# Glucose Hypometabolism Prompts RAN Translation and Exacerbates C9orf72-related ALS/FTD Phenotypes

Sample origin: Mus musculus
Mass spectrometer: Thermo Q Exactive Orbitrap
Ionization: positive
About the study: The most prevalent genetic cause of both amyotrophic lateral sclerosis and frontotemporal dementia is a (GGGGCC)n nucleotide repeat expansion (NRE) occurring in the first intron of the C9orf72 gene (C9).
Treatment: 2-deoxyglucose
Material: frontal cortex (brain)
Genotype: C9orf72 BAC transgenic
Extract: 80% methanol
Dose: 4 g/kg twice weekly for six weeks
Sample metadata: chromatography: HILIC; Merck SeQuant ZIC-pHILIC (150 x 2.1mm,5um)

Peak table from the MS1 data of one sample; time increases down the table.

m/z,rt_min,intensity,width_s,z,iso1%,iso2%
122.085,8.90,2.4e5,16,-,-,-
149.071,8.90,8.8e4,58,-,-,-
120.102,8.90,4.4e4,16,-,-,-
198.096,8.90,4.4e4,12,-,-,-
145.133,8.90,4.2e4,40,-,-,-
199.038,8.92,2.1e5,50,-,-,-
244.094,8.92,1.8e5,11,-,-,-
128.953,8.92,1.5e5,49,-,-,-
115.086,8.92,1.2e5,46,-,-,-
357.212,8.92,1.1e5,17,-,-,-
204.994,8.92,8.3e4,36,-,-,-
158.165,8.92,7.2e4,33,-,-,-
171.076,8.92,5.0e4,43,-,-,-
179.994,8.92,4.7e4,38,-,-,-
218.033,8.92,4.1e4,35,-,-,-
126.066,8.92,4.0e4,44,-,-,-
148.060,8.92,3.5e4,40,-,-,-
84.081,8.94,5.2e5,10,1,6,-
144.065,8.94,4.3e5,11,-,-,-
134.081,8.94,1.8e5,14,-,-,-
143.081,8.94,1.3e5,19,-,-,-
248.112,8.94,7.7e4,20,-,-,-
169.079,8.94,7.6e4,46,-,-,-
248.169,8.94,6.9e4,46,-,-,-
240.065,8.94,5.1e4,36,-,-,-
257.123,8.94,5.0e4,11,-,-,-
119.060,8.94,4.2e4,29,-,-,-
182.025,8.94,3.4e4,33,-,-,-
173.092,8.96,4.6e5,15,1,9,-
301.111,8.96,1.9e5,13,-,-,-
202.082,8.96,1.3e5,10,-,-,-
185.021,8.96,1.0e5,37,-,-,-
200.058,8.96,5.9e4,15,-,-,-
137.065,8.96,5.2e4,41,-,-,-
415.117,8.96,5.1e4,14,-,-,-
186.185,8.96,5.1e4,49,-,-,-
301.161,8.96,5.0e4,15,-,-,-
244.057,8.96,4.3e4,14,-,-,-
393.135,8.96,4.0e4,15,-,-,-
246.180,8.96,3.5e4,10,-,-,-
